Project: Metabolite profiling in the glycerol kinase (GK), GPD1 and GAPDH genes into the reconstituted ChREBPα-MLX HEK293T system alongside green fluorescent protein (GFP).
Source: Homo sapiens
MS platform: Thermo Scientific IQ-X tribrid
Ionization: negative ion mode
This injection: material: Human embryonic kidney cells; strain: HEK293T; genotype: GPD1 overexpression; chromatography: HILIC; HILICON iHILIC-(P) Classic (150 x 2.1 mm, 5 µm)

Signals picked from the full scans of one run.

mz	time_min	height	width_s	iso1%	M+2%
431.091	7.04	2.6e4	13	-	-
299.024	7.04	2.2e4	7	-	-
281.021	7.04	2.0e4	7	-	-
247.093	7.04	2.0e4	9	-	-
156.007	7.04	1.4e4	7	-	-
383.114	7.06	7.7e4	8	17	-
250.093	7.06	6.6e4	8	9	-
160.061	7.06	3.9e4	23	-	-
194.049	7.06	2.6e4	8	-	-
413.110	7.06	2.0e4	6	-	-
287.037	7.06	1.9e4	12	-	-
189.077	7.06	1.8e4	12	-	-
202.035	7.06	1.6e4	17	-	-
186.088	7.06	1.3e4	6	-	-
364.118	7.06	1.3e4	7	-	-
397.116	7.09	6.6e4	9	14	-
280.104	7.09	4.0e4	21	-	-
145.014	7.09	3.8e4	9	-	-
188.067	7.09	3.3e4	11	-	-
232.082	7.09	3.2e4	9	-	-
204.033	7.09	2.5e4	11	-	-
193.035	7.09	1.9e4	14	-	-
396.119	7.09	1.6e4	8	-	-
263.016	7.09	1.6e4	11	-	-
245.043	7.11	1.5e5	8	8	23
217.048	7.11	9.4e4	8	-	-
220.028	7.11	5.2e4	9	-	-
202.018	7.11	4.2e4	9	-	-
308.099	7.11	3.5e4	8	-	-
369.121	7.11	3.4e4	6	-	-
186.041	7.11	1.4e4	11	-	-
323.079	7.11	1.3e4	23	-	-
215.048	7.11	1.2e4	18	-	-
200.056	7.14	9.0e4	9	-	-
376.136	7.14	2.4e4	8	-	-
120.012	7.14	2.3e4	12	-	-
293.010	7.14	2.0e4	11	-	-
143.035	7.16	1.9e5	25	-	-
85.029	7.16	1.6e5	14	-	-
267.072	7.16	1.3e5	8	9	-
547.169	7.16	1.2e5	6	17	-
237.055	7.16	1.2e5	8	-	-
145.062	7.16	9.5e4	17	-	-
175.061	7.16	8.7e4	8	-	-
119.035	7.16	7.8e4	17	-	-
89.023	7.16	7.5e4	8	-	-
95.014	7.16	6.9e4	12	-	-
808.118	7.16	5.6e4	8	29	-
166.054	7.16	5.6e4	20	-	-
283.030	7.16	5.3e4	9	-	-
243.027	7.16	5.3e4	11	-	-
347.075	7.16	5.1e4	15	-	-
311.099	7.16	4.4e4	6	-	-
361.007	7.16	4.0e4	8	-	-
94.983	7.16	3.8e4	6	-	-
278.981	7.16	3.7e4	12	-	-
116.928	7.16	3.5e4	15	-	-
83.014	7.16	3.2e4	9	-	-
215.045	7.16	3.1e4	11	-	-
181.014	7.16	2.8e4	9	-	-
222.062	7.16	2.7e4	11	-	-
546.172	7.16	2.4e4	8	-	-
228.064	7.16	2.2e4	6	-	-
194.906	7.16	2.2e4	14	-	-
445.082	7.16	2.1e4	8	-	-
116.899	7.16	2.0e4	14	-	-
263.070	7.16	1.9e4	6	-	-
128.040	7.16	1.8e4	8	-	-
114.060	7.16	1.8e4	12	-	-
243.098	7.16	1.7e4	14	-	-
349.072	7.16	1.7e4	14	-	-
201.040	7.16	1.7e4	21	-	-
436.113	7.16	1.6e4	8	-	-
217.072	7.16	1.5e4	18	-	-
376.082	7.16	1.5e4	6	-	-
149.994	7.16	1.3e4	22	-	-
158.028	7.16	1.2e4	11	-	-
72.970	7.16	1.2e4	15	-	-
432.129	7.19	1.1e5	9	13	-
495.164	7.19	8.4e4	8	-	-
217.083	7.19	6.9e4	9	8	-
403.555	7.19	6.5e4	8	29	-
305.064	7.19	4.5e4	6	-	-
269.088	7.19	4.1e4	12	-	-
125.024	7.19	2.6e4	18	-	-
458.114	7.19	2.2e4	6	-	-
494.167	7.19	2.1e4	6	-	-
330.131	7.19	1.9e4	9	-	-
161.009	7.19	1.7e4	8	-	-
189.088	7.19	1.7e4	6	-	-
277.033	7.19	1.6e4	8	-	-
324.123	7.19	1.5e4	6	-	-
555.154	7.19	1.4e4	6	-	-
499.147	7.19	1.3e4	6	-	-
205.052	7.19	1.3e4	12	-	-
202.072	7.21	1.4e5	9	9	-
259.057	7.21	1.0e5	9	10	-
348.106	7.21	9.6e4	8	-	-
310.114	7.21	6.6e4	9	-	-
180.088	7.21	4.3e4	8	-	-
416.141	7.21	2.6e4	8	-	-
379.105	7.21	1.8e4	8	-	-
286.104	7.21	1.8e4	9	-	-
143.082	7.21	1.5e4	6	-	-
594.182	7.24	7.4e4	7	-	-
424.127	7.24	5.6e4	8	-	-
275.088	7.24	5.3e4	9	-	-
474.109	7.24	3.1e4	6	-	-
473.162	7.24	2.9e4	7	-	-
246.020	7.24	2.0e4	6	-	-
433.039	7.24	1.9e4	12	-	-
361.092	7.24	1.7e4	10	-	-
423.130	7.24	1.7e4	9	-	-
230.067	7.24	1.7e4	12	-	-
145.051	7.26	1.1e5	10	-	-
324.087	7.26	9.9e4	9	-	-
192.088	7.26	5.9e4	9	-	-
172.098	7.26	2.3e4	25	-	-
117.019	7.29	1.9e5	9	-	-
73.029	7.29	1.2e5	7	-	-
265.148	7.29	1.2e5	21	14	-
151.013	7.29	9.1e4	7	-	-
268.104	7.29	6.0e4	7	-	-
272.054	7.29	4.8e4	6	-	-
248.023	7.29	4.3e4	9	-	-
189.040	7.29	4.0e4	18	-	-
176.044	7.29	3.8e4	4	-	-
100.986	7.29	3.7e4	6	-	-
256.076	7.29	3.3e4	7	-	-
611.083	7.29	3.2e4	6	-	-
71.516	7.29	3.1e4	10	-	-
93.035	7.29	3.1e4	9	-	-
119.976	7.29	3.0e4	7	-	-
96.045	7.29	2.7e4	10	-	-
344.110	7.29	2.4e4	7	-	-
203.104	7.29	2.3e4	7	-	-
216.088	7.29	2.3e4	15	-	-
305.099	7.29	2.3e4	12	-	-
219.051	7.29	2.2e4	10	-	-
593.144	7.29	1.9e4	7	-	-
331.151	7.29	1.8e4	9	-	-
127.040	7.29	1.8e4	18	-	-
174.049	7.29	1.7e4	9	-	-
160.949	7.29	1.4e4	15	-	-
78.967	7.29	1.3e4	12	-	-
110.061	7.29	1.3e4	10	-	-
250.093	7.31	1.8e5	6	-	-
266.088	7.31	1.8e5	6	-	-
249.055	7.31	1.6e5	7	-	-
573.127	7.31	1.5e5	6	-	-
191.020	7.31	1.1e5	15	8	-
237.124	7.31	9.9e4	9	16	-
247.039	7.31	9.5e4	7	-	-
126.905	7.31	9.1e4	16	-	-
165.019	7.31	9.1e4	19	-	-
175.061	7.31	8.6e4	6	-	-
80.965	7.31	8.4e4	15	-	-
121.029	7.31	8.3e4	37	-	-
137.036	7.31	7.8e4	7	-	-
116.960	7.31	7.7e4	15	-	-
282.065	7.31	7.7e4	7	-	-
95.980	7.31	7.5e4	34	-	-
72.009	7.31	7.2e4	6	-	-
275.054	7.31	7.0e4	6	-	-
134.895	7.31	6.8e4	6	-	-
75.009	7.31	6.8e4	9	-	-
93.046	7.31	6.3e4	7	-	-
172.958	7.31	5.9e4	7	-	-
217.048	7.31	5.7e4	9	-	-
155.059	7.31	5.5e4	7	-	-
303.032	7.31	5.2e4	7	-	-
183.041	7.31	5.1e4	7	-	-
249.109	7.31	4.8e4	7	-	-
248.973	7.31	4.7e4	31	-	-
136.051	7.31	4.6e4	4	-	-
110.072	7.31	4.4e4	7	-	-
203.056	7.31	4.1e4	7	-	-
71.515	7.31	3.9e4	7	-	-
111.009	7.31	3.6e4	10	-	-
170.997	7.31	3.5e4	18	-	-
218.103	7.31	3.4e4	6	-	-
277.050	7.31	3.4e4	6	-	-
208.935	7.31	3.4e4	7	-	-
123.902	7.31	3.1e4	9	-	-
192.018	7.31	3.0e4	6	-	-
103.040	7.31	2.9e4	28	-	-
169.098	7.31	2.6e4	19	-	-
177.040	7.31	2.6e4	17	-	-
171.077	7.31	2.6e4	13	-	-
131.091	7.31	2.6e4	28	-	-
132.868	7.31	2.6e4	6	-	-
343.091	7.31	2.5e4	6	-	-
103.999	7.31	2.4e4	16	-	-
195.041	7.31	2.3e4	7	-	-
169.062	7.31	2.3e4	7	-	-
122.025	7.31	2.3e4	37	-	-
327.181	7.31	2.2e4	6	-	-
136.892	7.31	2.2e4	6	-	-
101.061	7.31	2.2e4	15	-	-
205.072	7.31	2.1e4	7	-	-
